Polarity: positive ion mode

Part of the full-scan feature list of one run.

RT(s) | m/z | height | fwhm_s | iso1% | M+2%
259 | 577.163 | 1.3e1 | 3 | - | -
260 | 114.972 | 1.1e1 | 3 | - | -
261 | 186.961 | 3.1e1 | 10 | - | -
261 | 611.171 | 1.9e1 | 3 | - | -
261 | 141.960 | 2.5e1 | 12 | - | -
262 | 158.006 | 1.3e1 | 4 | - | -
262 | 112.017 | 1.2e1 | 7 | - | -
262 | 115.955 | 5.1e0 | 4 | - | -
263 | 202.092 | 2.2e1 | 4 | - | -
263 | 105.038 | 1.3e1 | 3 | - | -
263 | 795.159 | 9.8e0 | 3 | - | -
263 | 100.508 | 7.1e0 | 5 | - | -
263 | 112.954 | 6.1e0 | 4 | - | -
263 | 665.073 | 1.7e1 | 5 | - | -
264 | 759.656 | 2.0e1 | 4 | - | -
264 | 785.691 | 5.1e0 | 3 | - | -
264 | 623.125 | 1.1e1 | 3 | - | -
265 | 628.788 | 1.5e1 | 4 | - | -
265 | 724.098 | 9.1e0 | 3 | - | -
265 | 680.092 | 3.6e1 | 5 | - | -
265 | 682.110 | 2.0e1 | 4 | - | -
265 | 159.969 | 9.1e0 | 8 | - | -
266 | 649.149 | 1.7e1 | 4 | - | -
266 | 466.136 | 3.0e0 | 4 | - | -
267 | 112.017 | 1.2e1 | 10 | - | -
268 | 112.965 | 9.1e0 | 3 | - | -
268 | 611.164 | 1.9e1 | 5 | - | -
269 | 156.972 | 1.0e1 | 6 | - | -
269 | 126.958 | 5.2e0 | 7 | - | -
270 | 802.236 | 9.1e0 | 5 | - | -
270 | 483.255 | 2.6e1 | 4 | - | -
270 | 100.511 | 1.2e1 | 4 | - | -
271 | 653.142 | 3.2e1 | 3 | - | -
271 | 171.997 | 1.0e1 | 6 | - | -
271 | 771.881 | 7.1e0 | 5 | - | -
271 | 112.520 | 5.1e0 | 4 | - | -
272 | 145.934 | 1.2e1 | 7 | - | -
273 | 244.022 | 2.0e0 | 4 | - | -
274 | 637.174 | 8.1e0 | 4 | - | -
274 | 569.305 | 3.0e0 | 4 | - | -
274 | 758.200 | 3.3e1 | 3 | - | -
275 | 155.020 | 7.1e0 | 4 | - | -
275 | 141.964 | 2.9e1 | 5 | - | -
276 | 581.152 | 2.9e1 | 3 | - | -
277 | 158.004 | 1.6e1 | 10 | - | -
277 | 163.138 | 1.3e1 | 3 | - | -
278 | 127.957 | 2.0e0 | 4 | - | -
278 | 577.155 | 1.7e1 | 4 | - | -
278 | 370.242 | 1.6e1 | 3 | - | -
279 | 594.155 | 1.3e1 | 5 | - | -
279 | 565.159 | 1.1e1 | 4 | - | -
279 | 115.964 | 9.1e0 | 4 | - | -
279 | 100.515 | 6.1e0 | 5 | - | -
279 | 186.959 | 3.5e1 | 6 | - | -
280 | 128.952 | 3.6e1 | 8 | - | -
280 | 578.173 | 8.1e0 | 8 | - | -
280 | 156.961 | 7.1e0 | 6 | - | -
281 | 289.995 | 2.4e1 | 3 | - | -
281 | 561.176 | 5.1e0 | 3 | - | -
281 | 165.060 | 2.5e1 | 4 | - | -
281 | 110.019 | 1.3e1 | 8 | - | -
281 | 318.187 | 1.1e1 | 2 | - | -
282 | 596.171 | 2.1e1 | 5 | - | -
283 | 100.509 | 9.1e0 | 6 | - | -
283 | 102.013 | 6.7e0 | 4 | - | -
284 | 185.988 | 4.1e0 | 4 | - | -
284 | 114.968 | 1.3e1 | 3 | - | -
285 | 111.023 | 3.4e1 | 4 | - | -
285 | 111.521 | 6.3e0 | 4 | - | -
286 | 186.963 | 3.5e1 | 8 | - | -
286 | 169.986 | 1.0e1 | 4 | - | -
286 | 126.955 | 5.1e0 | 4 | - | -
286 | 149.958 | 5.1e0 | 4 | - | -
287 | 117.937 | 1.0e1 | 4 | - | -
287 | 145.927 | 1.0e1 | 4 | - | -
287 | 172.003 | 1.0e1 | 5 | - | -
287 | 112.958 | 9.9e0 | 5 | - | -
287 | 129.957 | 4.1e0 | 4 | - | -
289 | 114.972 | 8.1e0 | 14 | - | -
289 | 141.962 | 3.8e1 | 7 | - | -
290 | 149.953 | 8.2e0 | 4 | - | -
290 | 859.136 | 8.1e0 | 4 | - | -
290 | 679.114 | 1.8e1 | 4 | - | -
290 | 856.157 | 1.4e1 | 4 | - | -
291 | 745.188 | 1.9e1 | 3 | - | -
291 | 1595.317 | 3.3e1 | 4 | - | -
291 | 1264.355 | 1.9e1 | 3 | - | -
291 | 833.230 | 1.3e1 | 3 | - | -
291 | 824.654 | 9.1e0 | 2 | - | -
291 | 740.210 | 8.1e0 | 4 | - | -
292 | 1541.424 | 3.6e1 | 3 | 61 | -
292 | 809.175 | 1.9e1 | 4 | - | -
292 | 678.093 | 1.4e1 | 3 | - | -
292 | 413.570 | 1.2e1 | 5 | - | -
292 | 915.155 | 1.0e1 | 3 | - | -
292 | 159.962 | 7.1e0 | 4 | - | -
293 | 648.086 | 3.5e1 | 4 | - | -
293 | 624.299 | 1.3e1 | 8 | - | -
293 | 651.122 | 7.1e0 | 5 | - | -
294 | 341.134 | 6.1e0 | 3 | - | -
294 | 509.125 | 3.2e1 | 3 | - | -
294 | 169.980 | 1.3e1 | 7 | - | -
294 | 145.930 | 1.2e1 | 4 | - | -
294 | 156.970 | 8.1e0 | 5 | - | -
295 | 186.965 | 2.4e1 | 3 | - | -
295 | 102.097 | 6.1e0 | 3 | - | -
295 | 111.987 | 1.9e1 | 10 | - | -
295 | 366.211 | 7.1e0 | 3 | - | -
295 | 788.219 | 3.0e0 | 4 | - | -
296 | 171.160 | 3.0e0 | 5 | - | -
296 | 516.170 | 3.8e1 | 3 | - | -
296 | 207.070 | 2.7e1 | 4 | - | -
296 | 595.175 | 2.6e1 | 5 | - | -
296 | 112.017 | 1.9e1 | 4 | - | -
297 | 273.181 | 9.0e0 | 4 | - | -
297 | 111.521 | 5.1e0 | 8 | - | -
297 | 569.182 | 5.1e0 | 5 | - | -
298 | 393.225 | 5.1e0 | 4 | - | -
298 | 111.022 | 3.3e1 | 7 | - | -
298 | 159.966 | 1.1e1 | 5 | - | -
299 | 158.008 | 1.9e1 | 4 | - | -
299 | 141.965 | 3.7e1 | 5 | - | -
300 | 801.246 | 2.0e1 | 3 | - | -
300 | 114.968 | 1.7e1 | 5 | - | -
300 | 159.972 | 9.5e0 | 3 | - | -
301 | 594.284 | 2.0e1 | 4 | - | -
301 | 112.019 | 1.8e1 | 12 | - | -
301 | 171.999 | 1.1e1 | 7 | - | -
301 | 171.994 | 1.2e1 | 4 | - | -
301 | 169.981 | 1.1e1 | 6 | - | -
302 | 186.961 | 3.1e1 | 7 | - | -
303 | 331.080 | 2.2e1 | 3 | - | -
303 | 145.932 | 1.3e1 | 3 | - | -
304 | 115.968 | 1.2e1 | 9 | - | -
304 | 391.283 | 4.1e0 | 3 | - | -
305 | 531.108 | 6.1e0 | 5 | - | -
307 | 186.964 | 3.0e1 | 7 | - | -
307 | 552.247 | 1.0e1 | 4 | - | -
307 | 838.704 | 6.1e0 | 2 | - | -
307 | 142.960 | 6.1e0 | 4 | - | -
307 | 493.151 | 5.1e0 | 6 | - | -
307 | 838.405 | 7.1e0 | 3 | - | -
307 | 111.526 | 5.1e0 | 4 | - | -
308 | 595.167 | 2.8e1 | 3 | - | -
308 | 102.089 | 6.4e0 | 6 | - | -
309 | 640.168 | 8.1e0 | 5 | - | -
310 | 799.177 | 1.5e1 | 3 | - | -
310 | 774.249 | 7.1e0 | 5 | - | -
310 | 241.889 | 6.1e0 | 4 | - | -
310 | 102.095 | 6.1e0 | 4 | - | -
310 | 607.157 | 5.1e0 | 4 | - | -
310 | 145.933 | 1.2e1 | 2 | - | -
310 | 112.954 | 7.1e0 | 4 | - | -
311 | 100.506 | 4.1e0 | 4 | - | -
312 | 124.969 | 2.0e0 | 4 | - | -
313 | 209.160 | 2.1e1 | 5 | - | -
313 | 159.971 | 1.2e1 | 9 | - | -
313 | 171.998 | 1.1e1 | 6 | - | -
314 | 105.038 | 1.4e1 | 4 | - | -
314 | 158.003 | 1.6e1 | 6 | - | -
314 | 111.517 | 4.8e0 | 5 | - | -
315 | 891.201 | 1.6e1 | 5 | - | -
315 | 169.978 | 1.4e1 | 8 | - | -
315 | 154.998 | 1.1e1 | 3 | - | -
316 | 186.962 | 3.0e1 | 8 | - | -
316 | 130.007 | 6.1e0 | 5 | - | -
317 | 110.020 | 1.5e1 | 10 | - | -
317 | 171.994 | 1.1e1 | 8 | - | -
318 | 354.096 | 3.0e1 | 3 | - | -
318 | 526.131 | 1.4e1 | 2 | - | -
318 | 546.058 | 1.4e1 | 3 | - | -
318 | 631.101 | 1.2e1 | 2 | - | -
318 | 330.075 | 1.1e1 | 4 | - | -
319 | 141.959 | 2.9e1 | 5 | - | -
319 | 590.083 | 2.1e1 | 4 | - | -
319 | 156.967 | 1.0e1 | 4 | - | -
320 | 689.220 | 8.8e0 | 3 | - | -
321 | 149.133 | 7.4e0 | 4 | - | -
321 | 241.888 | 6.8e0 | 4 | - | -
321 | 394.184 | 3.0e0 | 4 | - | -
321 | 195.144 | 1.7e1 | 4 | - | -
321 | 149.023 | 5.5e0 | 4 | - | -
321 | 151.045 | 4.1e0 | 6 | - | -
322 | 102.095 | 8.1e0 | 3 | - | -
322 | 176.973 | 4.1e0 | 3 | - | -
322 | 112.021 | 1.6e1 | 5 | - | -
322 | 159.969 | 1.2e1 | 6 | - | -
322 | 100.507 | 1.1e1 | 9 | - | -
323 | 169.989 | 1.3e1 | 6 | - | -
324 | 835.282 | 2.1e1 | 3 | - | -
324 | 139.990 | 1.3e1 | 3 | - | -
324 | 111.521 | 6.1e0 | 6 | - | -
324 | 137.985 | 7.1e0 | 3 | - | -
324 | 127.968 | 3.0e0 | 5 | - | -
325 | 114.975 | 1.3e1 | 3 | - | -
325 | 154.993 | 1.2e1 | 6 | - | -
325 | 867.296 | 5.1e0 | 3 | - | -
325 | 836.260 | 4.7e0 | 2 | - | -
325 | 819.368 | 2.0e0 | 4 | - | -
327 | 141.963 | 3.7e1 | 8 | - | -
